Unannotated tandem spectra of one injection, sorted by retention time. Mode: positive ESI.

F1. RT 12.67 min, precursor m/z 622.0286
Ion m/z	Relative intensity [%]
622.0272	100
620.5003	7
619.4957	8
558.0082	6
540.0109	12
477.9889	9
339.2506	6
289.9446	6
269.9325	6
185.9491	7

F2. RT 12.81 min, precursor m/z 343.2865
Ion m/z	Relative intensity [%]
343.2814	17
289.2148	8
265.2727	24
264.2670	64
245.1914	9
230.9942	8
184.0736	100
135.1190	14
125.0225	8
96.0804	8

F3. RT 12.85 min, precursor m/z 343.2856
Ion m/z	Relative intensity [%]
343.2822	12
279.0397	7
265.2739	9
265.0786	7
264.2715	46
185.0825	8
184.0742	100
142.9785	8
133.0793	10
91.0579	7

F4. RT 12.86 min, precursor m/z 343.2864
Ion m/z	Relative intensity [%]
343.2886	8
283.2816	8
269.9113	7
265.2728	32
264.2693	86
261.0784	8
184.0730	100
183.1012	8
149.0945	11
123.0398	10

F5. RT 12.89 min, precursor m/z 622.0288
Ion m/z	Relative intensity [%]
622.0330	100
558.0206	14
540.0133	9
477.9879	14
476.0028	7
413.9655	7
329.9583	7
290.9301	12
269.9391	7
245.9326	12

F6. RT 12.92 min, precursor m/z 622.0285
Ion m/z	Relative intensity [%]
622.0300	100
619.3942	13
558.0161	10
541.0081	7
539.9923	10
477.9976	9
475.9870	9
455.9871	8
211.9301	7
203.0196	7

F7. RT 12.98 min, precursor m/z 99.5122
Ion m/z	Relative intensity [%]
98.0078	23
97.0095	65
88.0053	100
85.9399	21
78.9969	24

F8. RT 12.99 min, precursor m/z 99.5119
Ion m/z	Relative intensity [%]
98.0072	100
97.0098	77
89.0010	69
88.0039	66

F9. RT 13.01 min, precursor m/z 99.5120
Ion m/z	Relative intensity [%]
98.0060	23
97.0080	100
89.0019	35
88.0057	59
78.9982	59

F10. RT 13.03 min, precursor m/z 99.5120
Ion m/z	Relative intensity [%]
97.0095	100
89.0042	26
88.0046	42
79.9959	18
78.9978	13

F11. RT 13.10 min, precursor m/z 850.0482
Ion m/z	Relative intensity [%]
850.0452	17
847.6306	6
809.0054	15
808.0024	100
293.1359	4
245.9367	10
185.0774	13
184.0734	93
146.9841	4
86.0958	5

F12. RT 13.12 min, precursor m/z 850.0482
Ion m/z	Relative intensity [%]
850.0527	19
847.6354	5
809.0109	13
808.0005	100
696.0060	4
675.9805	9
305.9791	4
185.0809	4
184.0735	71
125.0026	4

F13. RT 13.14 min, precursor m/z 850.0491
Ion m/z	Relative intensity [%]
809.0043	15
808.0007	87
807.9055	8
359.9474	7
319.9390	10
305.9778	9
285.0098	9
227.9207	9
185.0771	11
184.0725	100

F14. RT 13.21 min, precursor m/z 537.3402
Ion m/z	Relative intensity [%]
537.3406	100
534.3647	7
520.5182	6
499.5195	5
381.7897	6
331.1779	6
315.1910	6
285.2812	6
282.2816	17
255.1383	6

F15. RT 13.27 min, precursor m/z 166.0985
Ion m/z	Relative intensity [%]
166.0983	100
164.1210	6
149.0683	16
137.1342	7
136.9728	7
126.0748	8
125.0796	25
124.0858	61
122.0826	6
83.0614	20

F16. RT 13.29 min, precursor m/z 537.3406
Ion m/z	Relative intensity [%]
537.3414	100
535.3273	6
523.2102	4
489.8206	15
377.9247	4
283.2821	5
282.2827	7
257.2664	4
215.7886	4
200.9516	4

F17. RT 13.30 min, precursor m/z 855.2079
Ion m/z	Relative intensity [%]
855.2064	100
445.1204	14
373.0978	13
371.1006	12
357.0622	16
356.0716	20
355.0745	36
223.0678	19
184.0739	38
146.9796	14

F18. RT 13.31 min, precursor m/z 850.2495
Ion m/z	Relative intensity [%]
807.9996	78
445.1168	32
371.1010	45
356.0708	29
355.0716	58
299.0606	40
285.0085	21
281.0502	36
223.0650	27
184.0733	100

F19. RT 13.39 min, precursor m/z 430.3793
Ion m/z	Relative intensity [%]
430.3796	100
205.1221	14
191.1084	4
177.0907	6
166.0943	11
165.0909	93
164.0830	20
163.1113	12
149.0970	4
137.0960	4

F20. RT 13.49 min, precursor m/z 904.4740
Ion m/z	Relative intensity [%]
904.4753	56
902.4965	12
783.5663	12
649.5270	14
603.5325	26
306.9831	13
305.9799	100
283.9956	12
184.0728	79
104.1060	17

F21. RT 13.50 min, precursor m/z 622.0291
Ion m/z	Relative intensity [%]
622.0304	100
605.5924	6
540.0320	6
540.0024	8
513.2706	7
411.9739	8
391.1969	6
264.2732	13
236.2518	7
212.9159	9

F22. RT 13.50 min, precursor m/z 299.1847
Ion m/z	Relative intensity [%]
299.1833	100
282.0988	9
258.1061	11
240.2610	9
240.0916	11
211.7823	9
210.1064	8
159.0906	9
84.0418	10
81.0691	11

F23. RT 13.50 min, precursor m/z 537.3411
Ion m/z	Relative intensity [%]
537.3400	100
535.3284	14
520.5109	10
490.8065	13
489.8094	18
479.4768	8
347.1289	8
282.2874	11
140.0422	9
121.1008	9

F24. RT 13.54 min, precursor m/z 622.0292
Ion m/z	Relative intensity [%]
622.0291	100
620.4553	11
619.3818	9
605.5963	10
558.0164	12
250.9100	8
247.9294	9
236.2416	11
227.9207	14
185.0158	13

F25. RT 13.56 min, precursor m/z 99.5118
Ion m/z	Relative intensity [%]
97.9983	61
97.0118	76
88.0030	100

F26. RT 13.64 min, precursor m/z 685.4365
Ion m/z	Relative intensity [%]
685.4342	100
683.6665	11
682.6117	9
657.3922	9
576.5302	9
292.0490	12
184.0733	19
163.1581	9
103.0381	8
86.0582	8

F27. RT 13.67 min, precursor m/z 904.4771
Ion m/z	Relative intensity [%]
904.4706	48
901.7194	12
782.5666	16
603.5397	14
306.9836	14
305.9807	100
184.0733	27
146.9826	15
104.1080	14
86.0948	12

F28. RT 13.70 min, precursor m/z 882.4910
Ion m/z	Relative intensity [%]
882.4884	37
880.6089	9
880.4884	8
306.9807	16
305.9772	100
283.9995	9
184.0720	40
146.9819	8
104.1082	13
102.0916	9

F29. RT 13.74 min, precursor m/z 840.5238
Ion m/z	Relative intensity [%]
840.5256	19
837.6226	22
836.6398	14
836.5962	14
783.5479	9
782.5681	28
599.4992	16
184.0732	100
146.9801	20
124.9998	15

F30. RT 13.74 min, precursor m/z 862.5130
Ion m/z	Relative intensity [%]
859.5868	36
804.5562	44
745.4693	24
621.4875	60
599.4998	24
478.3444	24
284.0013	26
268.0085	28
184.0742	100
146.9785	52

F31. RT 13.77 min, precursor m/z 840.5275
Ion m/z	Relative intensity [%]
840.5286	51
838.6178	11
837.6296	18
836.6226	13
782.5643	17
599.5010	12
577.5273	20
184.0731	100
146.9806	23
86.0955	11

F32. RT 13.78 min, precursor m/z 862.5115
Ion m/z	Relative intensity [%]
862.5140	48
859.6957	22
804.5516	25
622.4922	26
286.0084	17
283.9962	18
185.0746	27
184.0728	100
163.0157	19
146.9823	47

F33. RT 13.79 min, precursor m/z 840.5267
Ion m/z	Relative intensity [%]
840.5278	25
838.6163	11
837.6143	17
836.6161	14
783.5664	11
782.5605	33
723.4871	11
577.5170	13
184.0739	100
146.9845	36

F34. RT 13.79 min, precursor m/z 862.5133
Ion m/z	Relative intensity [%]
862.5095	74
804.5460	24
621.4814	61
599.5005	21
573.4896	14
305.9813	17
284.0027	15
184.0738	100
146.9814	41
86.0978	21

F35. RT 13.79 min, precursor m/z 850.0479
Ion m/z	Relative intensity [%]
808.0005	100
783.5594	35
782.5549	61
723.4935	47
599.4990	33
577.5092	31
185.0734	35
184.0731	56
146.9812	38
125.0027	33

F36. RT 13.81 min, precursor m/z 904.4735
Ion m/z	Relative intensity [%]
904.4844	71
832.5734	36
723.5148	22
649.5203	19
306.9875	19
305.9801	100
293.9928	19
184.0723	77
146.9792	30
104.1038	23

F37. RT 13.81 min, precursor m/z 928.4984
Ion m/z	Relative intensity [%]
924.0137	11
805.5411	8
783.5807	11
761.6025	13
760.5874	23
305.9789	18
185.0739	10
184.0727	100
146.9821	7
124.9992	10

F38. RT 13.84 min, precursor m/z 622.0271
Ion m/z	Relative intensity [%]
622.0272	100
603.5930	22
602.5787	24
540.0108	10
263.2577	13
262.2534	27
245.9371	9
227.9289	9
151.0731	6
89.0582	6

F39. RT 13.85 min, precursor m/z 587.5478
Ion m/z	Relative intensity [%]
587.5531	100
585.4943	12
577.5088	8
299.1321	23
272.0527	8
235.1288	8
211.1201	9
139.8300	9
125.1347	10
109.1008	9

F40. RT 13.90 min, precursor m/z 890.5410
Ion m/z	Relative intensity [%]
890.5446	100
833.5895	34
832.5917	63
650.5249	36
649.5229	34
429.0862	59
305.9777	32
299.0568	25
146.9829	62
140.9815	22

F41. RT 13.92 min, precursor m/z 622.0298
Ion m/z	Relative intensity [%]
622.0323	100
620.4845	9
619.3603	9
540.0091	10
475.9979	14
433.9797	8
331.9536	6
270.9790	7
267.9406	7
247.9334	10

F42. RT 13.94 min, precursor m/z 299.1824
Ion m/z	Relative intensity [%]
299.1843	100
297.2978	8
281.2072	7
216.1311	7
191.1752	5
172.1000	5
168.0673	8
159.0720	7
135.1118	6
90.9718	8

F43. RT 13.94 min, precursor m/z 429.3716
Ion m/z	Relative intensity [%]
429.3714	100
387.7178	22
376.7866	19
302.1150	19
198.9921	20
187.0074	23
184.0722	34
171.0009	18
165.0902	61
142.9983	22

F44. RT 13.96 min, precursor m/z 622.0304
Ion m/z	Relative intensity [%]
622.0266	100
558.0104	7
539.9979	10
455.9966	7
391.7921	6
298.1411	6
246.9233	7
204.9661	5
186.9664	8
119.0832	5

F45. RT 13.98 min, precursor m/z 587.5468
Ion m/z	Relative intensity [%]
587.5433	100
585.4555	83
585.3943	13
398.8286	13
368.2122	10
215.0279	9
191.9581	10
184.0698	11
123.0684	10
115.9628	10

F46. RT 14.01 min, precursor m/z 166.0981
Ion m/z	Relative intensity [%]
166.0994	68
149.0805	10
148.0844	12
141.9711	8
139.0989	6
136.9579	7
125.0813	32
124.0858	100
107.0519	9
84.0445	29

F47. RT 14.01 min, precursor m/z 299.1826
Ion m/z	Relative intensity [%]
299.1811	100
297.1843	7
293.9992	5
279.2294	6
274.9851	7
255.1443	7
253.1717	9
202.0948	7
171.0827	7
163.1114	5

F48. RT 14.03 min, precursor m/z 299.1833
Ion m/z	Relative intensity [%]
299.1850	100
297.2101	5
297.0935	6
283.2812	5
271.0852	6
218.8834	6
216.0026	6
186.0995	7
172.9857	6
117.9566	6

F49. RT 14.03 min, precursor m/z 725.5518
Ion m/z	Relative intensity [%]
685.4465	10
666.4863	7
543.4996	7
542.4974	20
364.2567	10
361.2758	25
184.0728	100
124.9971	14
95.0861	9
86.0979	9

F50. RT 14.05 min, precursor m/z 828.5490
Ion m/z	Relative intensity [%]
828.5560	57
774.5115	17
773.4964	34
650.5245	46
649.5173	81
627.5388	23
341.3058	34
184.0744	88
146.9807	100
86.0971	30

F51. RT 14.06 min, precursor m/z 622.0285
Ion m/z	Relative intensity [%]
622.0291	100
620.3499	9
618.0092	9
603.3227	9
540.0078	12
527.2418	8
259.1651	7
245.9360	11
226.9729	9
109.1004	9

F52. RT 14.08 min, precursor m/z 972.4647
Ion m/z	Relative intensity [%]
833.6073	39
832.5888	32
805.5594	82
804.5608	82
782.5751	37
621.4887	46
599.4982	33
184.0737	44
146.9824	100
125.0016	33

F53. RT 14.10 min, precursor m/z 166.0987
Ion m/z	Relative intensity [%]
166.1010	100
148.0826	4
125.0692	5
124.0874	45
122.0696	7
121.0574	4
118.9580	3
83.0593	5
82.0405	4
80.9476	5

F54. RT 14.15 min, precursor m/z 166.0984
Ion m/z	Relative intensity [%]
166.1011	100
148.0910	11
126.0727	9
125.0881	15
124.0859	37
108.0626	6
107.0622	18
95.0616	7
83.0640	12

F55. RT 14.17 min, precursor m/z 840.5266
Ion m/z	Relative intensity [%]
840.5253	100
836.6166	18
783.5658	19
782.5737	38
723.4946	19
600.5128	18
599.4962	37
577.5229	27
184.0739	92
146.9810	65

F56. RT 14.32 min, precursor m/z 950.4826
Ion m/z	Relative intensity [%]
832.5973	10
784.5639	11
783.5665	32
782.5668	100
723.4865	15
600.5108	10
599.5042	28
577.5284	11
184.0717	29
146.9816	56

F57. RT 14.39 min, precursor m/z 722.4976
Ion m/z	Relative intensity [%]
686.4389	39
685.4359	100
664.4557	4
663.4553	10
551.3284	5
495.2667	7
439.2012	4
383.1401	3
327.0760	3

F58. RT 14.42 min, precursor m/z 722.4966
Ion m/z	Relative intensity [%]
686.4391	35
685.4360	100
664.4572	5
663.4546	11
607.3893	3
551.3320	5
495.2658	6
439.2036	3
383.1407	3
327.0767	3

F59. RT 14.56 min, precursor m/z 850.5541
Ion m/z	Relative intensity [%]
850.5620	47
808.0029	10
784.5670	9
783.5712	44
782.5658	100
723.4910	15
599.5015	25
577.5188	15
184.0743	18
146.9821	50

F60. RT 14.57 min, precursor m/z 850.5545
Ion m/z	Relative intensity [%]
850.5566	32
783.5684	33
782.5662	100
724.5034	12
723.4891	26
599.5027	33
577.5192	15
184.0732	16
146.9816	62
86.0966	17

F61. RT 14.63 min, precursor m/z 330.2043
Ion m/z	Relative intensity [%]
330.2044	22
309.8953	8
308.8983	16
286.8855	8
208.1276	14
207.1241	100
165.1136	50
148.0874	7
125.0917	8
124.0865	63

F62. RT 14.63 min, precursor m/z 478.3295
Ion m/z	Relative intensity [%]
478.3349	100
420.2547	9
419.2621	7
297.9977	7
277.0436	7
166.0668	6
158.9667	7
125.0009	9
121.1004	6
86.0971	18

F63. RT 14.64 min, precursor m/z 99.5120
Ion m/z	Relative intensity [%]
98.0062	22
97.0089	100
89.0025	13
88.0042	65
83.9965	6
79.9952	8
78.9990	15

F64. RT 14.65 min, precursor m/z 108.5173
Ion m/z	Relative intensity [%]
106.8637	9
106.0155	16
100.0151	19
98.0119	100
97.0083	76
89.0064	15
88.0050	55
78.9975	10
75.9431	13

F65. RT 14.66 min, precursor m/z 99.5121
Ion m/z	Relative intensity [%]
98.0064	28
97.0097	100
89.0019	9
88.0041	87
79.9966	4
78.9996	13

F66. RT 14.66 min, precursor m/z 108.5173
Ion m/z	Relative intensity [%]
106.0150	31
99.0183	10
98.0140	100
97.0099	91
88.0031	40
78.9968	28

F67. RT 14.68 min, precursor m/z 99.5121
Ion m/z	Relative intensity [%]
98.0074	17
97.0094	100
89.0008	9
88.0037	58
83.9958	4
79.9963	4
78.9978	12

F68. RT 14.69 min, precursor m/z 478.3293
Ion m/z	Relative intensity [%]
478.3322	100
475.7339	12
472.2382	13
459.7402	19
458.2200	12
450.2539	11
337.1968	18
282.9912	12
164.0160	11
137.1338	12

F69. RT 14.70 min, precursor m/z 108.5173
Ion m/z	Relative intensity [%]
106.0127	11
105.0381	20
101.0145	11
99.0109	8
98.0120	100
97.0130	12
93.0022	12
88.0056	29
85.0042	13
79.9373	8

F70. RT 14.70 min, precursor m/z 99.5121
Ion m/z	Relative intensity [%]
98.0068	19
97.0298	7
97.0092	100
89.0010	16
88.0041	79
87.0039	6
83.9956	4
79.9948	6
78.9983	16
76.0172	4

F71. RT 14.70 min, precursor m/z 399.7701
Ion m/z	Relative intensity [%]
399.7702	19
397.7613	12
357.2316	53
340.2257	30
339.2222	100
337.2031	14
335.1914	14
331.2169	14
321.2091	19
86.0954	12

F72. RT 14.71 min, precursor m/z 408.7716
Ion m/z	Relative intensity [%]
380.2695	13
371.2674	13
337.2022	100
331.2197	15
319.1977	51
184.0732	21
163.0155	33
162.9468	16
125.0006	16
86.0953	20

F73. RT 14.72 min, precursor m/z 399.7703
Ion m/z	Relative intensity [%]
399.7747	18
397.7608	11
357.2291	36
340.2271	27
339.2222	100
331.2156	30
322.2190	13
321.2111	46
184.0741	11
180.9591	15

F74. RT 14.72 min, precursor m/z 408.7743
Ion m/z	Relative intensity [%]
376.7734	30
355.2160	97
354.1994	58
338.2085	29
337.2029	100
335.1898	28
319.2006	76
262.2566	33
231.0879	27
86.0965	28

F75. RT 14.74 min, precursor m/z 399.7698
Ion m/z	Relative intensity [%]
397.7554	13
358.2360	10
357.2278	23
340.2277	24
339.2210	100
321.2106	21
317.1830	11
214.9203	10
163.0162	17
124.9979	16

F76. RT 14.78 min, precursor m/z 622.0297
Ion m/z	Relative intensity [%]
622.0251	100
558.0132	5
540.0057	16
477.9807	4
393.9686	5
311.9484	5
287.9528	4
267.9412	4
229.9202	5
125.9917	6

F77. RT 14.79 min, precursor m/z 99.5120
Ion m/z	Relative intensity [%]
98.0097	32
97.0261	34
97.0107	100
96.0077	32
89.0047	19
88.0228	30
88.0037	78
87.0047	96
79.0000	51
78.0212	20

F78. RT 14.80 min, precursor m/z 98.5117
Ion m/z	Relative intensity [%]
97.0094	51
96.0100	100
93.9208	4
90.9451	9
87.0031	71
85.0238	15
82.9943	13
77.9973	27

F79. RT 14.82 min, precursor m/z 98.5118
Ion m/z	Relative intensity [%]
97.0078	11
96.0111	40
95.0271	7
95.0155	6
88.0049	22
87.0039	100
85.0224	7
83.9988	13
77.9991	32
77.0015	8

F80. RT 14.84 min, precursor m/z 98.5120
Ion m/z	Relative intensity [%]
97.0099	13
96.0341	23
96.0095	100
88.0200	5
88.0055	14
87.0034	83
86.0069	15
82.9956	8
81.9604	8
77.9974	9

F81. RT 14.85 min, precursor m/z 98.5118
Ion m/z	Relative intensity [%]
97.0098	16
96.0325	5
96.0097	70
88.0229	5
88.0059	6
87.0283	4
87.0036	100
78.9993	4
78.0003	14
76.9999	5

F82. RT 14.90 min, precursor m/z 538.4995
Ion m/z	Relative intensity [%]
509.9949	8
508.0049	9
507.4981	100
498.9901	19
498.4928	49
454.9393	8
440.7653	5
433.4774	6
250.9054	5
167.9359	5

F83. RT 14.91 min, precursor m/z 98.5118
Ion m/z	Relative intensity [%]
96.0091	58
87.0037	100
82.9949	5
77.9978	13

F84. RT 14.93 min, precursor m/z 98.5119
Ion m/z	Relative intensity [%]
96.0088	68
87.0037	100
82.9957	7
77.9985	18

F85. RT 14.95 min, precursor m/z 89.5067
Ion m/z	Relative intensity [%]
88.0039	7
87.0034	100
86.0058	8
82.9955	4
81.9368	6
79.0180	4
77.9985	15

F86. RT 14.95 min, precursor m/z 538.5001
Ion m/z	Relative intensity [%]
538.5081	25
526.9833	32
519.0042	100
517.0137	29
509.9958	33
462.7180	21
452.2643	25
430.8204	20
418.2478	20
362.2617	19

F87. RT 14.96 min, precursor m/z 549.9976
Ion m/z	Relative intensity [%]
539.4952	15
539.0012	30
538.5008	100
529.4933	14
527.4927	21
526.9915	87
517.9919	10
508.9836	10
133.9697	15
115.9592	35

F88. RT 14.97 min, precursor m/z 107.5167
Ion m/z	Relative intensity [%]
105.0152	6
99.9476	14
96.0086	42
95.0123	14
90.9466	11
87.0039	100
86.0054	21
82.9969	7
81.9373	19
77.9979	24

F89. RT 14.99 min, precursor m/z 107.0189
Ion m/z	Relative intensity [%]
97.9306	6
97.0014	7
96.0096	30
95.9412	6
89.9394	11
88.9326	21
87.0044	100
86.0059	16
81.9377	18
77.9990	15

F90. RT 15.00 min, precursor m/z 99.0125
Ion m/z	Relative intensity [%]
99.0125	6
97.0086	4
96.0092	33
90.9465	4
87.0039	100
86.0072	3
82.9965	5
77.9986	20

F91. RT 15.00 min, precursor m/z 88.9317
Ion m/z	Relative intensity [%]
87.0633	5
87.0039	100
86.0054	7
84.9935	10
82.9969	7
81.9371	39
79.0166	6
77.9984	35
77.0006	6

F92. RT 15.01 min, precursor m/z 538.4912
Ion m/z	Relative intensity [%]
519.0118	24
510.5034	35
510.0001	100
500.9924	40
498.4895	50
487.7891	19
479.4542	21
469.4551	21
338.8489	22
211.0156	19

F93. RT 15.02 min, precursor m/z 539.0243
Ion m/z	Relative intensity [%]
529.4872	12
527.0030	23
519.0091	100
510.0181	48
507.5220	16
500.9949	16
500.5264	11
498.4998	17
481.0038	11
282.8876	14

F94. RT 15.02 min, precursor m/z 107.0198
Ion m/z	Relative intensity [%]
102.0001	9
97.0316	10
97.0109	9
96.0105	61
90.9497	19
88.9335	64
87.9273	16
87.0050	100
82.9970	35
78.0013	52

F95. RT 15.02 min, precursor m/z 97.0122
Ion m/z	Relative intensity [%]
97.0097	5
90.9498	8
87.0053	100
86.0075	6
82.9981	5
81.9388	10
77.9989	23
77.0011	3

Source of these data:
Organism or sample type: Homo sapiens
Mass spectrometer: maXis 4G
Preparation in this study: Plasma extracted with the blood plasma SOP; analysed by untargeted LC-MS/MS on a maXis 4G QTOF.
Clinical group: liver cirrhosis
Material: blood plasma
Dataset: Nobel twin study blood plasma
MassIVE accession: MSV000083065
